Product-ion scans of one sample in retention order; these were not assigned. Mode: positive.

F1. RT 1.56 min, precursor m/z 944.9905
up to 25% | 147.8606 586.6893 606.7040 608.8015 642.6358 662.8637 672.8864 723.6142 724.9837 750.6956 779.0678 802.7312 858.9496 868.8295 939.4121
over 25% | 317.1328 517.1545 944.9991

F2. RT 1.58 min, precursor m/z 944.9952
over 25% | 267.1128 402.9517 544.5869 602.8127 609.6600 648.7628 650.7238 663.7646 687.7405 712.6246 720.3612 757.7598 819.6292 832.8010 858.3903 858.7165 895.1465 944.9998

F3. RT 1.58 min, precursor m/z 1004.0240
up to 25% | 83.0203 144.9646 593.8901 728.9980 730.7542 738.9557 739.2637 766.5347 786.5482 804.6020 828.6586 874.0344 889.8612 935.4194 944.9945 945.9730 946.1136
over 25% | 943.9937

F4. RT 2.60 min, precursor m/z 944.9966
over 25% | 167.0380 350.3062 576.6982 609.8419 622.8605 699.4730 701.8355 815.6465 820.1605 837.6098 864.9494 911.0970 941.8266 943.1326

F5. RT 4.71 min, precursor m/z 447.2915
up to 25% | 106.0683 113.9659 125.9876 132.9810 169.0169 194.9531 217.0568 219.1382 224.0918 235.1123 264.9341 291.0709 302.9579 303.1102 303.9414 362.8428 379.3075
over 25% | 447.2938

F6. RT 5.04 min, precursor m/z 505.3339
up to 25% | 84.0833 107.0438 151.0050 152.9852 169.9926 184.9514 259.0174 262.9093 294.1857 311.8521 330.9769 331.2229 359.0850 359.2809 435.9712 446.0273 499.6970
over 25% | 505.3355

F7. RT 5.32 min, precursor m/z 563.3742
up to 25% | 114.0359 265.0700 292.9867 300.1136 302.1350 307.1241 313.2050 313.8950 327.0359 359.0963 369.9160 372.1905 390.0404 412.9448 433.7286 444.0772 447.3633
over 25% | 563.3764

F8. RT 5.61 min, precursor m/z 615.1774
up to 25% | 97.0682 110.0697 117.0917 117.9926 133.9686 151.0124 186.1239 210.9936 311.8874 340.9162 457.9066 494.2509 503.0176 556.1727 557.0858 612.7319 613.1453
over 25% | 615.1803

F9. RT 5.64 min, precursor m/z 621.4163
up to 25% | 111.0730 128.0577 131.0852 213.1589 284.1232 300.8994 302.8612 360.8728 374.1760 399.9607 402.7843 432.1364 436.9099 447.2289 493.0583 500.1949 540.0182
over 25% | 621.4182

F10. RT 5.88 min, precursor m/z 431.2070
up to 25% | 95.0479 105.0704 107.0479 125.1145 134.0100 134.0693 147.9985 160.0426 200.9406 232.9078 256.9931 270.8688 279.1261 331.1832 331.2086 356.9300 409.0803
over 25% | 133.0639

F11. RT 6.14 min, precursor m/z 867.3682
up to 25% | 123.9675 135.0058 191.0784 228.1629 368.9759 391.1520 437.1992 452.0505 453.0824 453.2202 455.1656 456.1858 463.9748 606.5420 657.8419 809.1810
over 25% | 453.1661 454.1672

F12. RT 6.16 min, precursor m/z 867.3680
up to 25% | 184.9973 231.0698 384.0102 438.2054 444.8315 450.1045 454.2343 455.1649 456.1825 459.1109 559.1047 638.9875 641.5880 689.7178 720.4039 769.1457
over 25% | 453.1664 454.1698

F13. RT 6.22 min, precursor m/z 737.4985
up to 25% | 187.1421 234.1805 291.0912 349.2613 385.0159 438.1987 454.1707 470.9246 488.9924 521.0313 599.1530 608.9191 651.0382 656.8536 675.0486 678.0267
over 25% | 437.1901 737.5012

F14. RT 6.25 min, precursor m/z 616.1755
up to 25% | 120.0940 207.9151 268.1664 302.9889 359.2317 418.0500 437.2045 439.8020 498.1426 555.1600 555.5005 557.0054 558.1608 558.2742 597.0526 614.1824
over 25% | 557.1611 616.1758

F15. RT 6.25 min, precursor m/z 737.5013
up to 25% | 117.0873 134.0168 142.9540 199.1918 201.1211 276.8257 396.7942 399.2094 417.4934 437.2419 499.1635 506.7377 514.3959 540.3181 624.8409 684.3248 697.0561
over 25% | 737.4980

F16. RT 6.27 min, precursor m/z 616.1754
up to 25% | 341.1656 397.3645 437.1880 477.1221 481.9322 498.1516 499.1504 513.1840 543.1548 555.1626 556.1702 558.1655 559.1662 605.3190 614.1765 614.2510
over 25% | 557.1638 616.1769

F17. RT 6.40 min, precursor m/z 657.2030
up to 25% | 205.1044 321.3987 438.2113 555.1589 557.1642 558.1619 559.1612 600.5944 614.1758 615.1895 615.7863 615.9442 618.1807 618.3012 619.1838 634.1769
over 25% | 616.1771 617.1800

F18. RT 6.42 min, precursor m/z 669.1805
up to 25% | 329.9253 355.1406 360.2498 379.0132 437.1797 437.2379 520.1378 533.1616 583.0500 614.1821 616.2794 617.1763 634.1176 634.2628 649.2692 663.1246
over 25% | 616.1757 618.1660

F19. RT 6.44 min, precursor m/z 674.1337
up to 25% | 178.0636 184.0748 521.1384 522.1301 523.1511 540.1567 557.1610 558.9968 579.1257 594.1619 595.1673 615.1747 618.1739 634.1829 656.1652 657.1660
over 25% | 616.1751 617.1760

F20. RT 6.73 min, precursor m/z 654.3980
up to 25% | 97.0622 124.9988 194.0438 270.7312 337.8252 365.2511 426.5098 437.1922 447.8131 483.3558 557.1687 614.1792 615.0167 618.3586 619.4048
over 25% | 184.0724 616.1769 617.1761

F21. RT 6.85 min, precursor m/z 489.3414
up to 25% | 164.9124 215.0903 238.0138 269.1082 371.1557 372.1664 419.1790 419.9790 429.3680 435.3157 438.1924 440.1901 451.1511 460.8163 471.3044 478.3214
over 25% | 437.1835 489.3394

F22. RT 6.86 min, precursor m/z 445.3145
up to 25% | 170.9867 184.0729 187.1476 199.1106 237.0610 269.1897 273.0750 283.2728 337.1023 338.0921 351.1810 358.1697 375.4460 383.1539 413.1712 419.1694 428.1826
over 25% | 445.3146

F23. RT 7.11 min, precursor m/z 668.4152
up to 25% | 104.1067 195.9869 303.0997 314.2506 331.2010 356.8621 394.3312 395.1250 421.0672 504.3331 526.8096 556.1238 616.1756 617.1945 618.3759 620.3621 666.4225
over 25% | 184.0718

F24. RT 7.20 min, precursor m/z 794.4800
up to 25% | 104.1107 135.0036 184.0171 185.0784 195.8367 211.1176 249.1068 328.0540 384.1816 524.3742 535.3441 605.5388 606.5447 630.3539 639.3393 672.3759 794.4810
over 25% | 184.0740

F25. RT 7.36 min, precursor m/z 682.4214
up to 25% | 165.0912 185.0777 205.8168 212.0692 267.0384 289.2155 339.3618 341.2136 349.2319 423.3837 463.3507 517.1821 527.2878 558.1702 610.2006 680.3412 680.4547
over 25% | 184.0728

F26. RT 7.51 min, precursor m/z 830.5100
up to 25% | 133.0613 133.0980 185.0760 339.2885 341.3054 343.0189 381.0519 382.1547 454.2770 521.1043 671.4335 696.0811 729.3154 793.8242 812.5106 830.5203
over 25% | 184.0732 546.3636

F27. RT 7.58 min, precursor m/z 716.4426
up to 25% | 177.1072 209.0776 211.1205 305.1687 317.0583 328.2916 356.0889 391.0735 413.2597 475.3044 478.2429 522.3569 524.3624 577.4092 698.2532 701.4137 716.4370
over 25% | 184.0724

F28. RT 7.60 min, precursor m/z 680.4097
up to 25% | 109.1165 252.2762 270.9799 292.2353 335.0470 341.3059 359.1151 359.2508 447.0565 447.2961 493.3054 526.3309 613.0121 638.3497 677.5042 678.4376 680.4055
over 25% | 184.0743

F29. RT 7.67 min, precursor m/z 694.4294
up to 25% | 86.1040 175.0973 185.0670 186.0777 196.0928 256.0793 267.2754 337.1023 405.2856 439.3391 454.1497 463.3391 495.2501 517.3943 622.0521 692.4027
over 25% | 184.0736 694.4352

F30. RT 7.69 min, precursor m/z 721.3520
up to 25% | 86.0948 265.0085 267.2644 284.0293 296.1562 345.0687 421.2306 439.3348 440.3402 466.2330 482.2116 668.3409 682.3829 683.1401
over 25% | 184.0721 283.0191 461.3193 721.3591

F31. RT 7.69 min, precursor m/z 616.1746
up to 25% | 133.0865 173.0986 177.1135 227.1823 233.1626 247.1029 261.0400 267.9810 271.2614 313.2860 392.0137 479.3262 485.3289 498.1535 573.3851 614.1682
over 25% | 557.1630 616.1741

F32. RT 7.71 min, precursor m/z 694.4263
up to 25% | 81.0363 104.8890 165.1140 174.9945 184.1142 289.0800 350.3505 386.0540 439.3406 441.3374 485.2192 487.2662 491.3996 509.3678 573.2277 677.1416 694.4263
over 25% | 184.0730

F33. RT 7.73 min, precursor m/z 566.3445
up to 25% | 135.0058 159.0643 177.1046 184.0679 212.7526 238.9714 249.2573 255.0241 265.1735 267.2701 275.9632 392.2983 401.1659 425.4024 548.3275
over 25% | 294.3159 425.3264 426.3353

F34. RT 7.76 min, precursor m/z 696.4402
up to 25% | 89.9721 115.0443 127.0430 172.1505 185.0752 198.9704 245.1414 324.1199 331.2229 341.3033 354.0664 366.2946 390.2879 439.3448 466.2130 647.5281
over 25% | 184.0739 646.4052

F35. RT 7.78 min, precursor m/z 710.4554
up to 25% | 59.0146 131.0511 171.0725 185.0757 185.1191 259.1390 310.2431 341.2947 381.2419 419.0712 477.3743 504.3738 552.9786 647.5537 661.4117 707.4755
over 25% | 184.0749 660.4136

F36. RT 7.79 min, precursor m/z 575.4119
up to 25% | 141.0426 164.9277 177.1259 185.0812 237.1376 251.9449 308.3029 340.9235 341.9189 369.1672 378.2630 403.1475 422.8642 448.2511 463.3247 513.4180 573.3425
over 25% | 575.4102

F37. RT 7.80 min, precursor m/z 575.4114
up to 25% | 109.1041 119.9526 140.0787 161.0929 197.1325 205.9023 214.1119 267.0967 291.0947 339.2848 344.8842 345.2535 359.1756 364.1581 387.1996 404.8695 573.4472
over 25% | 575.4122

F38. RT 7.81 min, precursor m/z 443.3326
up to 25% | 91.0577 91.9648 131.0875 184.0741 187.0308 189.1518 197.0069 241.0967 257.2099 264.0613 287.1839 299.1950 301.1340 337.2849 367.2105 371.2556 399.2256
over 25% | 443.3286

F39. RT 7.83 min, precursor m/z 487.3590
up to 25% | 127.0229 138.9072 157.0668 158.9932 164.9201 178.9987 188.0135 206.9105 222.8973 233.1293 317.2003 325.0760 341.9484 355.2458 428.1992 432.3803 485.2855
over 25% | 487.3600

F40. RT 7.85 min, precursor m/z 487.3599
up to 25% | 95.0886 121.9617 140.0669 155.1020 159.1109 203.1448 230.1130 269.1473 299.1744 301.0270 338.1397 339.1896 356.2315 427.2108 429.2568 469.1234 485.2635
over 25% | 487.3578

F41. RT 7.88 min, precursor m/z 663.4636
up to 25% | 86.0985 109.1021 136.0613 141.0519 161.1359 178.1221 195.0032 236.0369 341.2907 481.3468 492.3791 494.1671 521.3726 607.4049
over 25% | 184.0748 463.3377 479.3231 663.4605

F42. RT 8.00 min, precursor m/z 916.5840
up to 25% | 115.0401 133.1003 185.0869 196.1597 259.1807 264.1809 283.0052 340.2852 421.2104 620.2489 625.2596 653.0335 697.5083 786.4540 914.4785 914.5651 916.5916
over 25% | 184.0727

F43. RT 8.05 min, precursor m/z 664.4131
up to 25% | 77.8825 121.0656 139.9141 185.0759 283.2755 342.3235 359.2548 381.0403 383.7964 426.1861 478.3609 481.3488 494.2909 523.4326 599.9616 608.3312 662.4447
over 25% | 184.0730

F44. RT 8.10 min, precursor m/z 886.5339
up to 25% | 185.0757 224.8842 341.3013 342.3086 367.2181 474.1744 478.3347 506.3588 514.8068 680.3636 764.9675 782.0839 848.5161 870.5863 872.5732 881.1191 884.5304
over 25% | 184.0749

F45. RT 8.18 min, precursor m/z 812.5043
up to 25% | 146.0030 173.1458 180.9079 201.0875 283.1926 321.1886 362.9377 420.2808 452.2118 503.3406 543.2383 655.4869 656.4670 676.3719 736.4296 798.4908
over 25% | 184.0735 185.0760

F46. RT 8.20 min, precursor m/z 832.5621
up to 25% | 113.1017 185.0722 255.1450 294.7452 357.1140 357.2117 389.1931 418.1723 434.2547 656.4260 708.4020 769.4714 812.5215 828.6877 829.5268 830.5568 832.5698
over 25% | 184.0735

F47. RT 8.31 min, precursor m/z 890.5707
up to 25% | 157.1212 185.0775 221.0461 313.2895 341.2975 352.1165 396.2996 415.3193 443.2568 443.2900 596.3245 685.0377 743.3717 834.5516 852.0887 858.8563 875.4219
over 25% | 184.0723

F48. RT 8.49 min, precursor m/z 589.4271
up to 25% | 97.0662 123.0773 132.9329 140.9056 175.1288 227.0625 277.9019 309.3264 369.1672 443.3195 478.3346 489.1905 509.2605 586.4150 587.3568 587.5468 587.6047
over 25% | 589.4260

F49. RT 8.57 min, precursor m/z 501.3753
up to 25% | 70.0167 135.0128 140.0715 184.0683 189.1243 191.0015 192.0111 241.0748 243.1317 279.0163 297.2312 313.2823 364.2791 427.5079 491.5011 498.3512 499.3413
over 25% | 501.3727

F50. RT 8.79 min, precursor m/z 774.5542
up to 25% | 121.0632 125.0033 132.0976 135.1213 141.1251 259.1388 290.9045 300.8095 352.2619 364.2487 373.2380 413.2395 521.3170 587.4597 615.5079 758.4327 772.6263
over 25% | 184.0735

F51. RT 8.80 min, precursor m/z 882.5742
up to 25% | 125.0033 164.9277 217.1153 232.1438 239.1006 243.0574 260.1735 262.9512 313.2719 356.9673 561.0524 604.2632 612.9382 697.5026 835.4592 846.5505 882.5695
over 25% | 184.0721

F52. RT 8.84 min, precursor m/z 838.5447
up to 25% | 143.0847 184.1087 185.0783 186.0787 250.1022 250.2469 270.9470 361.2766 397.2299 456.2317 597.4849 651.5249 652.5299 781.4634 782.4470 834.5684 836.5856
over 25% | 184.0725

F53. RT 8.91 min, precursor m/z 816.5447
up to 25% | 98.9870 149.1323 153.1597 168.0748 183.8388 185.0762 197.1100 315.1851 341.0553 341.3097 507.3464 525.3597 629.5490 630.4840 701.1400 795.5156 814.6830
over 25% | 184.0736

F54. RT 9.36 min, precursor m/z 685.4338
up to 25% | 115.0784 166.9095 175.1300 176.0665 204.9165 285.8109 316.9912 328.7781 333.0124 377.2660 377.3393 392.2931 459.2472 472.1332 529.3633 563.9943 666.6357
over 25% | 685.4321

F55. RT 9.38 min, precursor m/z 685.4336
up to 25% | 107.0746 119.0898 184.0737 203.1390 205.1043 250.2029 321.2381 323.2936 351.3447 428.9065 445.2843 453.2179 469.3254 569.3840 618.4822 638.1485 682.5320
over 25% | 685.4359

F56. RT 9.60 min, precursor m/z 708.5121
up to 25% | 166.1298 185.0776 199.0798 201.1241 351.2258 362.9717 408.4975 496.2649 575.1241 609.4006 664.4576
over 25% | 184.0727 495.2676 551.3302 552.3295 607.3875 608.3889 663.4516

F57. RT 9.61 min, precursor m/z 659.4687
up to 25% | 86.0764 87.0455 158.0946 180.1360 184.0739 233.2264 255.1704 284.8340 407.0203 420.2848 439.2063 441.1542 464.1855 551.4142
over 25% | 495.2626 551.3250 607.3873 659.4653

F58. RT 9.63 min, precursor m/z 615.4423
up to 25% | 132.1022 142.0642 185.0028 233.2294 243.0203 252.9271 279.0596 285.0521 286.9145 401.3454 422.2431 467.1407 523.2664 532.1846 568.5167 612.4179 613.3322
over 25% | 615.4417

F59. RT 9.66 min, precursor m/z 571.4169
up to 25% | 87.0436 133.0831 134.0974 179.1076 184.8892 216.9895 243.1163 257.9467 262.1331 284.2793 331.1867 337.1023 347.0323 377.2005 417.2378 569.3701 569.4153
over 25% | 571.4189

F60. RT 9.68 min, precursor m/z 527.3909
up to 25% | 115.0187 159.1183 162.0403 179.0703 184.0791 190.9081 254.1456 261.9367 284.7734 363.1456 369.0562 385.3435 387.1523 399.2412 507.3465 524.5855 525.5967
over 25% | 527.3947

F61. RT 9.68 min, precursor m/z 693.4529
up to 25% | 109.0936 184.0710 206.9046 211.0858 242.2837 329.3081 337.2372 378.3323 399.2412 415.1775 437.1985 505.3517 519.3129 675.3687 690.4752 691.4374
over 25% | 691.5065 693.4526

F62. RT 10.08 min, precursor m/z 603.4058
up to 25% | 82.9443 107.9712 134.0192 135.0013 136.0287 151.0712 160.0802 175.0367 190.8972 299.0643 333.2011 344.1904 532.8129 563.3620 600.8719 601.5297
over 25% | 601.4645 603.3975

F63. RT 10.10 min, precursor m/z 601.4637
up to 25% | 184.8921 252.9811 268.8411 281.2692 318.7353 325.1410 355.8795 382.7653 407.8592 475.3096 485.3777 496.2287 534.4760 563.2589 581.5830 598.8522 599.4316
over 25% | 601.4626

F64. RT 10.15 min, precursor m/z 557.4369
up to 25% | 87.0473 128.9952 133.0836 161.0172 173.0202 175.0920 242.8437 285.8245 302.8196 355.0771 399.2811 468.1723 471.0326 554.3442 554.6813 555.2198 555.4306
over 25% | 557.4377

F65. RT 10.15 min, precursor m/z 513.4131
up to 25% | 143.0444 184.8919 189.0178 190.8972 228.2382 256.2574 283.3037 332.4106 336.8213 339.1749 381.8242 407.2528 413.2923 427.2534 453.8913 454.7896 471.7965
over 25% | 513.4122

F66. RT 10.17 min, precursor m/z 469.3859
up to 25% | 97.0662 162.9045 172.1240 215.1604 241.0936 287.9255 291.1151 313.9264 327.2482 381.1410 391.3608 397.1867 415.7086 444.3833 453.2733 464.0653
over 25% | 469.3848

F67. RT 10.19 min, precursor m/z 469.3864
up to 25% | 106.0487 123.0817 146.9123 147.1194 199.9588 202.9013 226.9099 239.2392 271.1568 332.6501 367.9233 431.3766 458.8558 466.4194 466.5267 467.3042 467.3756
over 25% | 469.3860

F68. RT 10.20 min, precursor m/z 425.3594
up to 25% | 144.9313 149.0451 158.9907 184.8947 195.1337 207.2138 219.1001 239.2361 240.2672 257.1048 286.8405 295.1482 315.1291 341.1292 371.1638 380.3809 385.7733
over 25% | 425.3566

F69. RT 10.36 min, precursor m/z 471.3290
up to 25% | 81.0703 119.0831 151.0732 154.0810 162.0503 185.8850 202.1117 275.1513 310.9677 337.1894 340.3542 344.2195 385.2339 415.3391 427.2775 469.1270
over 25% | 469.3865 471.3310

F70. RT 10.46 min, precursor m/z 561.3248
up to 25% | 134.9737 190.8974 221.1144 282.2849 284.8174 310.3030 379.0059 429.4425 479.3354 487.4469 500.0885 515.3247 557.5553 559.1523
over 25% | 559.3803 559.4261 559.5178 561.3284

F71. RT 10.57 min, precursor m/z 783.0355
over 25% | 87.0430 145.0871 165.9226 200.1166 203.1277 206.1326 229.1408 230.1466 233.1758 241.0323 258.1631 295.8596 319.2233 365.2292 407.3058 708.4774 721.5746 783.0319

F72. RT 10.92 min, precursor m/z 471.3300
up to 25% | 107.9672 134.9760 135.0268 138.0533 140.9742 155.0749 219.0912 227.2064 245.0700 268.0431 270.0287 271.1797 326.8277 369.1292 451.9582 469.3001 469.3764
over 25% | 471.3306

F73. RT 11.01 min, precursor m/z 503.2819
up to 25% | 50.9273 80.9522 162.0446 200.0597 225.1106 274.1895 295.0146 339.1509 347.1172 348.7933 399.2292 405.2492 437.1921 457.2772 469.3685 501.2959 501.4247
over 25% | 503.2808

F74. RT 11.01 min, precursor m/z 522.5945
up to 25% | 80.9505 123.9410 147.0158 158.9645 176.0823 188.9411 189.0095 226.9605 291.0402 318.1885 343.2258 352.4037 367.8809 381.3193 381.3491 466.2771 519.2675
over 25% | 522.5929

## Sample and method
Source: Mus musculus
Instrument: maXis
Extract: ethanol-water (9:1)
Health: healthy
Method: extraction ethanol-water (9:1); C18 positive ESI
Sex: female
Genotype: germ free
Project: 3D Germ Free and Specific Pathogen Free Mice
